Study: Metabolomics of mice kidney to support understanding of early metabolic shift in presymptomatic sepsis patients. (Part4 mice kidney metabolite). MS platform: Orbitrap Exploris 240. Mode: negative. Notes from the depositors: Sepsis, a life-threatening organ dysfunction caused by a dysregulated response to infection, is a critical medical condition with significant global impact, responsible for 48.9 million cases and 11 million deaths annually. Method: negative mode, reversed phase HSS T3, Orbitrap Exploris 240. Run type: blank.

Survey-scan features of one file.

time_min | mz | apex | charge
0.10 | 145.931 | 1.0e6 | -
0.11 | 119.908 | 2.7e5 | -
0.14 | 129.936 | 5.2e5 | -
0.14 | 167.928 | 2.5e5 | -
0.14 | 219.845 | 2.0e5 | -
0.17 | 163.847 | 2.3e5 | -
0.17 | 161.850 | 2.2e5 | -
0.18 | 207.837 | 5.5e5 | -
0.21 | 125.873 | 1.4e6 | -
0.21 | 205.840 | 5.3e5 | -
0.21 | 213.915 | 1.5e5 | -
0.22 | 127.870 | 9.1e5 | -
0.22 | 209.834 | 2.0e5 | -
0.25 | 145.931 | 2.1e6 | -
0.25 | 215.868 | 1.4e6 | -
0.28 | 217.866 | 9.1e5 | -
0.28 | 187.874 | 1.9e5 | -
0.28 | 219.863 | 1.6e5 | -
0.28 | 189.871 | 1.4e5 | -
0.29 | 135.902 | 2.2e6 | 1
0.29 | 225.897 | 2.0e6 | 1
0.29 | 197.902 | 6.0e5 | -
0.29 | 199.899 | 2.3e5 | -
0.29 | 123.902 | 1.7e5 | -
0.29 | 153.913 | 1.7e5 | -
0.29 | 233.931 | 1.7e5 | -
0.30 | 145.931 | 2.5e6 | 1
0.30 | 235.926 | 2.5e6 | 1
0.30 | 207.931 | 8.9e5 | 1
0.30 | 143.935 | 1.5e5 | -
0.33 | 304.869 | 2.4e5 | 1
0.34 | 231.932 | 6.9e5 | -
0.34 | 170.941 | 3.1e5 | -
0.34 | 348.859 | 2.8e5 | -
0.34 | 511.793 | 2.6e5 | 1
0.34 | 163.941 | 2.5e5 | -
0.34 | 465.787 | 2.3e5 | 1
0.34 | 154.947 | 1.6e5 | -
0.35 | 187.942 | 5.8e5 | -
0.35 | 656.715 | 2.7e5 | 1
